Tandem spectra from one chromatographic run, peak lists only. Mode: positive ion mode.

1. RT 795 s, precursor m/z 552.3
(552.2, 100),
(439.1, 93),
(440.2, 21),
(342.1, 10),
(524.3, 5),
(506.9, 3),
(437.8, 3),
(534.0, 3)

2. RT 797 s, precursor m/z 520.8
(511.9, 100),
(475.9, 18),
(512.8, 11),
(497.7, 11),
(430.8, 9),
(463.0, 6),
(391.6, 4),
(502.7, 4),
(468.8, 3)

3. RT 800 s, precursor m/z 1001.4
(984.3, 100),
(594.2, 62),
(772.2, 51),
(741.2, 27),
(365.0, 19),
(577.1, 17),
(744.2, 16),
(528.1, 11),
(724.2, 10),
(337.1, 8)

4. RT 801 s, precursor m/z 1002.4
(985.3, 100),
(773.3, 50),
(595.2, 34),
(742.2, 24),
(594.2, 20),
(772.4, 12),
(745.2, 9),
(578.2, 8),
(365.0, 8),
(577.2, 6)

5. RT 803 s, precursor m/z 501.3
(229.9, 100),
(468.6, 41),
(408.0, 30),
(387.4, 16),
(381.2, 16),
(213.1, 16),
(457.6, 15),
(353.4, 14),
(422.9, 14),
(490.1, 13)

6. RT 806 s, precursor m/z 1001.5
(984.3, 100),
(594.2, 69),
(772.2, 58),
(741.3, 25),
(365.0, 21),
(744.2, 17),
(577.2, 14),
(528.1, 10),
(724.2, 7),
(512.0, 6)

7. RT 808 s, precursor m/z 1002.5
(985.3, 100),
(773.2, 57),
(595.2, 36),
(594.2, 31),
(742.3, 16),
(772.3, 15),
(745.2, 14),
(578.1, 14),
(741.5, 12),
(365.0, 12)

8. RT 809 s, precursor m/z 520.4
(511.7, 100),
(512.3, 50),
(475.9, 14),
(497.8, 12),
(430.4, 9),
(463.4, 8),
(503.0, 7),
(381.6, 4)

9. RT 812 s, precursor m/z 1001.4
(984.4, 100),
(772.3, 61),
(594.2, 52),
(741.3, 32),
(577.2, 17),
(744.3, 13),
(365.0, 13),
(337.0, 8),
(528.1, 8),
(983.4, 7)

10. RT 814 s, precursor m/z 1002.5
(985.3, 100),
(773.3, 47),
(594.3, 30),
(595.2, 26),
(742.2, 25),
(365.9, 11),
(365.0, 10),
(745.3, 8),
(741.3, 7),
(528.9, 6)

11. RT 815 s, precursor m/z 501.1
(229.8, 100),
(212.7, 50),
(455.1, 36),
(301.9, 25),
(408.8, 19),
(382.8, 14),
(421.1, 9),
(230.4, 8),
(483.3, 5),
(395.6, 5)

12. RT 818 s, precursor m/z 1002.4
(985.3, 100),
(773.3, 58),
(595.2, 25),
(742.3, 25),
(594.2, 21),
(745.3, 15),
(772.4, 11),
(365.0, 9),
(741.3, 9),
(577.2, 8)

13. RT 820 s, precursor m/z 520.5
(511.7, 100),
(512.4, 44),
(476.0, 21),
(430.2, 17),
(463.4, 8),
(391.6, 4),
(458.7, 4),
(497.7, 3)

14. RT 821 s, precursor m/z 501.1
(230.0, 100),
(435.2, 41),
(387.1, 40),
(472.1, 33),
(469.8, 25),
(417.2, 24),
(397.6, 23),
(449.4, 17),
(211.9, 13),
(287.7, 13)

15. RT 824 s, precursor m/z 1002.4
(985.3, 100),
(773.2, 53),
(594.2, 29),
(595.2, 26),
(742.3, 25),
(365.1, 14),
(741.1, 11),
(772.3, 9),
(528.0, 8),
(578.2, 7)

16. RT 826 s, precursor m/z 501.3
(229.9, 100),
(408.2, 34),
(468.2, 30),
(501.3, 29),
(452.7, 19),
(440.5, 11),
(408.9, 10),
(213.1, 9),
(397.9, 8),
(211.9, 6)

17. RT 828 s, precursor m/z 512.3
(479.9, 100),
(430.9, 89),
(476.0, 72),
(408.0, 57),
(503.8, 55),
(244.7, 53),
(502.3, 50),
(324.6, 46),
(431.9, 45),
(468.0, 44)

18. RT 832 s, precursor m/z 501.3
(230.0, 100),
(435.4, 85),
(473.3, 43),
(337.2, 22),
(408.0, 21),
(359.1, 17),
(476.9, 17),
(378.4, 15),
(213.0, 14),
(482.7, 9)

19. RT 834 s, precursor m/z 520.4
(511.9, 100),
(476.0, 15),
(463.3, 13),
(430.2, 7),
(438.7, 5),
(391.6, 4),
(498.0, 4),
(499.0, 4),
(476.8, 3),
(392.3, 3)

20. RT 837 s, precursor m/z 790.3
(383.0, 100),
(530.1, 83),
(408.0, 21),
(627.1, 19),
(562.1, 16),
(772.2, 12),
(285.8, 7),
(677.2, 6),
(511.9, 5),
(229.1, 5)

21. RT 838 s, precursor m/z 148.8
(116.6, 100),
(134.5, 38),
(129.9, 32),
(104.8, 13),
(130.6, 9),
(148.4, 6),
(102.7, 4),
(72.7, 3)

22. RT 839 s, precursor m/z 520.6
(511.7, 100),
(512.4, 42),
(463.4, 31),
(475.8, 23),
(439.2, 13),
(502.9, 11),
(430.1, 10),
(504.0, 8),
(430.8, 7),
(422.0, 7)

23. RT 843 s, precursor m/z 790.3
(383.1, 100),
(530.1, 48),
(562.1, 24),
(772.3, 14),
(627.1, 13),
(408.1, 11),
(285.9, 9),
(677.2, 8),
(659.1, 7),
(511.9, 4)

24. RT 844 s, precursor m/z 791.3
(383.1, 100),
(530.2, 61),
(384.1, 25),
(531.2, 24),
(562.1, 18),
(772.3, 16),
(773.3, 9),
(408.1, 7),
(512.1, 6),
(285.9, 5)

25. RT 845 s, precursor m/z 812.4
(812.3, 100),
(699.3, 53),
(700.3, 45),
(552.3, 22),
(794.4, 22),
(795.4, 17),
(705.2, 8),
(405.1, 7),
(767.6, 7),
(780.4, 6)

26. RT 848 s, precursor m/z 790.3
(383.0, 100),
(530.1, 66),
(562.1, 20),
(772.3, 11),
(627.2, 11),
(408.0, 7),
(228.9, 6),
(286.0, 5),
(534.1, 5),
(505.0, 4)

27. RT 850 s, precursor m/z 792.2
(531.2, 100),
(384.0, 97),
(383.0, 94),
(530.2, 36),
(773.2, 22),
(409.0, 17),
(532.1, 11),
(563.0, 11),
(562.3, 10),
(385.1, 10)

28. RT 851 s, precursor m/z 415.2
(358.2, 100),
(333.4, 25),
(359.2, 15),
(405.9, 4),
(400.5, 4),
(346.4, 3),
(349.6, 3)

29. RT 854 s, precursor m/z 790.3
(383.1, 100),
(530.1, 64),
(562.1, 23),
(772.3, 16),
(627.1, 14),
(286.0, 8),
(407.9, 7),
(677.1, 5),
(505.1, 4),
(229.0, 4)

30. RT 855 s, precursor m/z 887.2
(480.1, 100),
(772.3, 80),
(364.9, 44),
(627.3, 28),
(337.0, 27),
(771.5, 20),
(528.2, 16),
(744.3, 14),
(403.1, 8),
(484.1, 7)

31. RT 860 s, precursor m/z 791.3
(383.1, 100),
(530.1, 60),
(531.2, 23),
(384.1, 18),
(562.1, 15),
(772.3, 12),
(563.2, 10),
(408.2, 9),
(773.2, 7),
(286.0, 6)

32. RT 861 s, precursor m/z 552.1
(342.0, 100),
(323.9, 80),
(229.0, 33),
(210.7, 21),
(421.0, 13),
(438.9, 13),
(534.1, 10),
(182.5, 6),
(474.9, 5),
(209.8, 4)

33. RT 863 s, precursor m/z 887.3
(772.2, 100),
(480.1, 53),
(365.0, 37),
(627.2, 31),
(337.0, 17),
(744.2, 15),
(754.2, 13),
(528.1, 10),
(280.8, 9),
(773.2, 8)

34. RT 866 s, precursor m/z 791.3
(383.0, 100),
(530.2, 65),
(384.1, 22),
(562.1, 19),
(531.2, 19),
(772.5, 10),
(628.2, 7),
(408.1, 6),
(773.3, 6),
(337.1, 5)

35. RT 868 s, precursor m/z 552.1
(323.9, 100),
(342.1, 80),
(229.0, 53),
(210.8, 46),
(534.0, 22),
(439.2, 22),
(421.1, 19),
(477.5, 10),
(537.3, 9),
(341.4, 8)

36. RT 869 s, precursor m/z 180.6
(162.8, 100),
(148.7, 33),
(104.7, 12),
(122.7, 9),
(137.7, 5),
(112.9, 4)

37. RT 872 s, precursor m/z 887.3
(772.3, 100),
(480.1, 77),
(365.0, 56),
(627.2, 37),
(337.0, 20),
(484.1, 15),
(744.2, 12),
(773.3, 9),
(528.4, 8),
(647.1, 6)

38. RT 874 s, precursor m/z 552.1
(323.9, 100),
(229.0, 81),
(342.0, 58),
(439.1, 45),
(210.9, 34),
(534.1, 29),
(313.1, 21),
(305.9, 16),
(421.0, 16),
(542.0, 13)

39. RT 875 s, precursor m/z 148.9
(116.7, 100),
(134.6, 79),
(120.9, 29),
(133.6, 13),
(130.7, 11),
(129.8, 9),
(104.9, 6),
(92.8, 6),
(73.8, 5),
(115.1, 3)

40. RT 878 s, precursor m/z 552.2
(324.0, 100),
(342.0, 78),
(210.8, 45),
(229.0, 32),
(543.7, 14),
(387.1, 14),
(438.8, 12),
(533.8, 11),
(400.0, 9),
(510.0, 9)

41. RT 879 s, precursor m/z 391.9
(149.0, 100),
(278.8, 69),
(166.7, 49),
(260.5, 19),
(149.9, 6),
(277.7, 4),
(112.7, 3)

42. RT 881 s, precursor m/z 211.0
(149.0, 100),
(178.2, 18),
(155.0, 9),
(175.2, 9),
(196.9, 8),
(96.7, 7),
(192.5, 6),
(165.0, 5),
(169.0, 4),
(167.8, 4)

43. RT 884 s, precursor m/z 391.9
(149.0, 100),
(166.7, 56),
(278.7, 54),
(260.6, 12),
(149.8, 6),
(279.8, 6),
(112.7, 5),
(259.7, 4),
(392.0, 3)

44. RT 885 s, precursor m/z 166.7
(134.7, 100),
(152.6, 85),
(148.9, 36),
(166.7, 16),
(104.8, 15),
(119.9, 12),
(151.9, 12),
(130.7, 10),
(106.8, 6),
(150.1, 6)

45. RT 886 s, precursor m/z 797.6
(682.1, 100),
(601.3, 83),
(665.2, 76),
(698.3, 75),
(735.7, 59),
(341.9, 48),
(553.8, 44),
(312.9, 42),
(525.7, 39),
(732.3, 32)

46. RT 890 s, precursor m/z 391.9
(149.0, 100),
(278.8, 69),
(166.7, 66),
(260.6, 17),
(149.9, 7),
(278.1, 5),
(259.7, 4)

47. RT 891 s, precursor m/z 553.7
(325.9, 100),
(324.9, 74),
(343.0, 45),
(422.0, 34),
(543.2, 24),
(440.1, 22),
(195.9, 18),
(194.9, 18),
(362.3, 17),
(458.9, 16)

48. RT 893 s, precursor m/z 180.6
(162.8, 100),
(161.4, 72),
(148.2, 47),
(104.8, 40),
(144.0, 24),
(154.6, 17),
(163.6, 10),
(134.6, 7),
(149.0, 6)

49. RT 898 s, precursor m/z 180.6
(162.7, 100),
(122.7, 20),
(148.8, 9),
(144.3, 7),
(110.1, 3)

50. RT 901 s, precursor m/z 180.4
(162.8, 100),
(166.6, 19),
(96.9, 18),
(122.6, 15),
(138.1, 14),
(104.5, 11),
(120.2, 10),
(138.8, 9),
(147.6, 8),
(151.8, 6)

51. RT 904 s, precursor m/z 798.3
(682.4, 100),
(554.4, 38),
(525.6, 21),
(664.2, 14),
(709.7, 11),
(766.6, 10),
(796.0, 9),
(514.3, 7),
(684.1, 7),
(648.6, 7)

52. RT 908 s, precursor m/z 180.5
(162.8, 100),
(138.2, 12),
(154.3, 12),
(122.8, 11),
(148.0, 7),
(120.8, 6)

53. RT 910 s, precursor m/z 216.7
(198.8, 100),
(129.2, 35),
(217.0, 31),
(198.0, 30),
(159.5, 29),
(188.6, 18),
(146.7, 16),
(99.6, 16),
(156.9, 14),
(194.7, 14)

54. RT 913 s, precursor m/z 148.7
(116.7, 100),
(134.5, 72),
(120.8, 12),
(129.7, 11),
(114.7, 4),
(104.7, 4),
(89.9, 3)

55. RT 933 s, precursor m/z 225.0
(207.0, 100),
(208.0, 28),
(224.9, 20)

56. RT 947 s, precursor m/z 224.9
(207.0, 100),
(208.0, 30),
(224.9, 20),
(206.3, 3),
(223.2, 3)

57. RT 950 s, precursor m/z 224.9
(207.0, 100),
(224.9, 31),
(208.0, 26)

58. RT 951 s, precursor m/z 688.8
(300.1, 100),
(553.3, 67),
(432.6, 59),
(460.0, 34),
(627.6, 31),
(688.4, 23),
(617.4, 18),
(562.5, 16),
(440.0, 14),
(363.9, 10)

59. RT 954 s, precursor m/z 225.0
(207.0, 100),
(224.9, 28),
(208.0, 22)

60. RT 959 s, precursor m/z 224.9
(207.0, 100),
(224.9, 24),
(208.0, 13)

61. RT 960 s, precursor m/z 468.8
(357.6, 100),
(355.1, 47),
(216.8, 42),
(414.8, 42),
(424.5, 39),
(245.9, 31),
(223.7, 30),
(265.6, 21),
(352.7, 17),
(450.3, 16)

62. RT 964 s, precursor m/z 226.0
(207.0, 100),
(208.0, 66),
(225.9, 17),
(208.9, 8)

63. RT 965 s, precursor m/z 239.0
(162.9, 100),
(220.8, 45),
(206.8, 41),
(220.0, 17),
(239.0, 13),
(223.1, 11),
(179.0, 6),
(116.3, 6),
(104.8, 4),
(203.0, 3)

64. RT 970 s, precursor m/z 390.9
(149.0, 100),
(278.7, 81),
(166.7, 62),
(260.3, 20),
(166.1, 13),
(272.9, 11),
(259.1, 8),
(345.1, 8),
(163.0, 7),
(364.5, 5)

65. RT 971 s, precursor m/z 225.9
(207.0, 100),
(208.0, 60),
(225.9, 14)

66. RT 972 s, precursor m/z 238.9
(162.8, 100),
(220.0, 37),
(206.0, 28),
(206.9, 13),
(238.9, 12),
(221.1, 6),
(224.8, 5),
(222.0, 5),
(223.8, 5),
(192.6, 4)

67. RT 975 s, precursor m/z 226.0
(207.0, 100),
(208.0, 67),
(225.9, 17),
(208.9, 4)

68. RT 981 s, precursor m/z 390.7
(148.9, 100),
(278.7, 69),
(166.8, 49),
(272.8, 17),
(260.5, 12),
(276.9, 11),
(278.1, 8),
(372.9, 7),
(325.7, 7),
(273.7, 5)

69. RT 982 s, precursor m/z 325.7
(127.8, 100),
(172.0, 86),
(280.9, 47),
(223.9, 38),
(298.0, 29),
(299.8, 27),
(205.9, 24),
(146.0, 19),
(172.9, 12),
(313.7, 12)

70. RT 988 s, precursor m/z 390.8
(149.0, 100),
(278.7, 67),
(166.7, 48),
(272.8, 10),
(277.1, 10),
(260.4, 8),
(112.4, 7),
(274.1, 6),
(205.9, 5),
(149.6, 5)

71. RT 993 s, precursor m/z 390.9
(149.0, 100),
(278.7, 66),
(166.7, 45),
(372.0, 8),
(272.7, 8),
(260.4, 6),
(360.9, 5),
(266.7, 4),
(319.0, 4),
(180.8, 4)

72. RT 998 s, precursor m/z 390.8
(149.0, 100),
(278.8, 68),
(166.7, 51),
(260.5, 18),
(277.0, 9),
(112.7, 6),
(390.8, 6),
(372.8, 6),
(278.2, 6),
(259.0, 5)

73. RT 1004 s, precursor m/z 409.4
(377.5, 100),
(395.3, 73),
(253.5, 56),
(392.4, 47),
(409.4, 45),
(364.7, 38),
(391.6, 36),
(265.8, 19),
(257.4, 14),
(393.5, 14)

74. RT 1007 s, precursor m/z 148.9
(116.6, 100),
(134.5, 45),
(84.7, 22),
(148.9, 21),
(105.1, 7),
(101.8, 7),
(115.3, 6),
(121.0, 4),
(92.6, 4),
(131.1, 3)

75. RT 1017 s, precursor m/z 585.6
(568.8, 100),
(576.7, 39),
(539.0, 34),
(379.3, 30),
(474.8, 27),
(399.5, 18),
(495.3, 16),
(344.6, 16),
(559.0, 14),
(469.1, 13)

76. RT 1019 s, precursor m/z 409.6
(395.3, 100),
(409.6, 88),
(377.5, 79),
(384.9, 35),
(401.5, 20),
(404.7, 13),
(382.0, 12),
(349.6, 12),
(269.1, 12),
(381.0, 10)

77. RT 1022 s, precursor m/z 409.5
(395.6, 100),
(329.2, 82),
(377.1, 65),
(409.7, 54),
(350.6, 52),
(390.9, 51),
(377.9, 50),
(292.0, 34),
(394.7, 30),
(162.1, 28)

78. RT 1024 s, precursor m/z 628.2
(588.3, 100),
(377.8, 67),
(221.3, 40),
(526.9, 32),
(505.4, 32),
(401.0, 31),
(355.5, 31),
(619.0, 23),
(576.1, 22),
(414.7, 18)

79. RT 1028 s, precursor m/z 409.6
(395.4, 100),
(377.5, 51),
(409.6, 37),
(392.0, 33),
(321.2, 24),
(394.1, 12),
(366.0, 9),
(386.2, 8),
(293.1, 8),
(347.0, 8)

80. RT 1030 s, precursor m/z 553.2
(331.2, 100),
(214.3, 97),
(330.4, 67),
(471.0, 60),
(545.5, 41),
(198.8, 34),
(325.9, 31),
(452.2, 26),
(227.0, 22),
(483.5, 19)

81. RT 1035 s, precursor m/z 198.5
(166.6, 100),
(183.5, 33),
(162.6, 33),
(181.0, 25),
(112.5, 20),
(154.7, 19),
(124.7, 16),
(171.0, 15),
(110.4, 9),
(179.6, 9)

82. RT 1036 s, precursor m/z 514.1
(366.2, 100),
(497.1, 60),
(399.9, 41),
(340.1, 26),
(498.5, 25),
(315.0, 22),
(480.0, 21),
(240.7, 21),
(257.2, 14),
(484.8, 14)

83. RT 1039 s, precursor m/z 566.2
(522.7, 100),
(287.4, 93),
(311.2, 76),
(551.6, 68),
(214.5, 64),
(500.0, 64),
(349.5, 63),
(534.5, 59),
(465.6, 55),
(546.9, 53)

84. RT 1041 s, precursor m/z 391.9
(149.0, 100),
(278.7, 69),
(166.7, 37),
(260.5, 22),
(328.2, 8),
(374.0, 8),
(279.8, 7),
(391.9, 7),
(150.1, 6),
(112.6, 6)

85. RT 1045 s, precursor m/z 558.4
(403.9, 100),
(191.8, 69),
(549.8, 40),
(527.4, 36),
(293.2, 33),
(215.0, 31),
(210.6, 28),
(359.7, 23),
(372.1, 17),
(213.6, 17)

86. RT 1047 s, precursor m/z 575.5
(575.3, 100),
(258.5, 66),
(553.3, 60),
(558.0, 60),
(520.4, 60),
(543.6, 50),
(555.0, 45),
(279.5, 42),
(367.0, 42),
(561.3, 41)

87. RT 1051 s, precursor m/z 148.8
(116.7, 100),
(134.6, 83),
(115.8, 17),
(129.8, 12),
(133.9, 11),
(73.0, 7),
(104.9, 5),
(101.8, 4),
(70.9, 4),
(92.7, 3)

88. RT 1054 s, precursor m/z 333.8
(289.0, 100),
(320.6, 52),
(299.6, 34),
(334.0, 32),
(306.1, 21),
(319.1, 16),
(230.3, 16),
(317.3, 14),
(318.4, 13),
(243.9, 11)

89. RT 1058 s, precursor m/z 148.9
(116.7, 100),
(134.6, 25),
(116.0, 12),
(129.8, 10),
(133.8, 6),
(89.9, 4)

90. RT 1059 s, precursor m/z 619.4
(428.0, 100),
(609.7, 59),
(592.6, 52),
(281.9, 31),
(249.8, 27),
(610.5, 25),
(601.7, 25),
(258.3, 25),
(603.8, 22),
(534.0, 20)

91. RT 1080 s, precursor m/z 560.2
(551.5, 100),
(527.3, 68),
(560.0, 65),
(391.3, 63),
(315.9, 56),
(243.2, 50),
(501.2, 48),
(242.0, 44),
(282.0, 44),
(540.3, 42)

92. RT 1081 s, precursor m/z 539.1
(529.5, 100),
(237.4, 62),
(388.1, 60),
(477.0, 50),
(532.1, 49),
(331.3, 48),
(211.1, 44),
(521.2, 39),
(498.8, 37),
(460.6, 34)

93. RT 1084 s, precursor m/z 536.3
(309.5, 100),
(471.9, 93),
(516.9, 80),
(503.1, 76),
(448.9, 72),
(391.8, 66),
(344.0, 62),
(508.8, 59),
(326.3, 57),
(445.3, 52)

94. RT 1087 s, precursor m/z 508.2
(496.8, 100),
(324.7, 61),
(316.6, 47),
(379.3, 43),
(367.7, 35),
(489.1, 35),
(259.6, 32),
(393.9, 32),
(272.3, 27),
(334.1, 25)

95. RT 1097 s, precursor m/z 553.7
(522.2, 100),
(345.0, 78),
(276.2, 77),
(275.0, 71),
(525.4, 68),
(217.0, 62),
(439.7, 56),
(360.0, 49),
(260.7, 46),
(284.1, 44)

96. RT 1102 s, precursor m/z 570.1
(272.0, 100),
(289.0, 50),
(352.4, 43),
(275.7, 33),
(379.4, 31),
(282.9, 29),
(532.2, 27),
(482.6, 26),
(281.8, 24),
(564.7, 24)

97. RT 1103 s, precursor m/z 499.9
(334.2, 100),
(278.5, 67),
(450.4, 55),
(397.0, 45),
(365.4, 44),
(307.8, 41),
(494.6, 39),
(224.2, 39),
(480.8, 33),
(298.0, 32)

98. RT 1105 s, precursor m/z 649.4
(500.4, 100),
(644.4, 64),
(234.1, 57),
(227.6, 46),
(640.1, 43),
(441.4, 38),
(616.7, 32),
(243.4, 22),
(295.9, 20),
(590.4, 18)

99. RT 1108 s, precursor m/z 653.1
(629.7, 100),
(191.3, 99),
(371.1, 56),
(432.1, 40),
(398.6, 40),
(521.5, 27),
(589.5, 16),
(480.2, 12),
(551.9, 10),
(621.1, 4)

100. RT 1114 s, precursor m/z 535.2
(295.9, 100),
(324.1, 88),
(219.4, 83),
(305.9, 46),
(256.7, 40),
(415.2, 40),
(518.1, 38),
(440.9, 31),
(397.9, 31),
(312.7, 31)

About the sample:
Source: Pseudomonas aeruginosa
Instrument: LCQ Advantage
Study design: Pseudomonas aeruginosa PA14 was grown with or without the bile acid taurolithocholic acid (TLCA) to see how it alters specialized metabolism. Extracts were separated into fractions A-G and analysed by tandem MS, with media-only and media plus TLCA controls.
Strain: PA14
Treatment: taurolithocholic acid (TLCA)
Title: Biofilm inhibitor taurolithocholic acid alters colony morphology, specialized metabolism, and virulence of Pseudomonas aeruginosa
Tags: Bile acids, biofilms, taurolithocholic acid
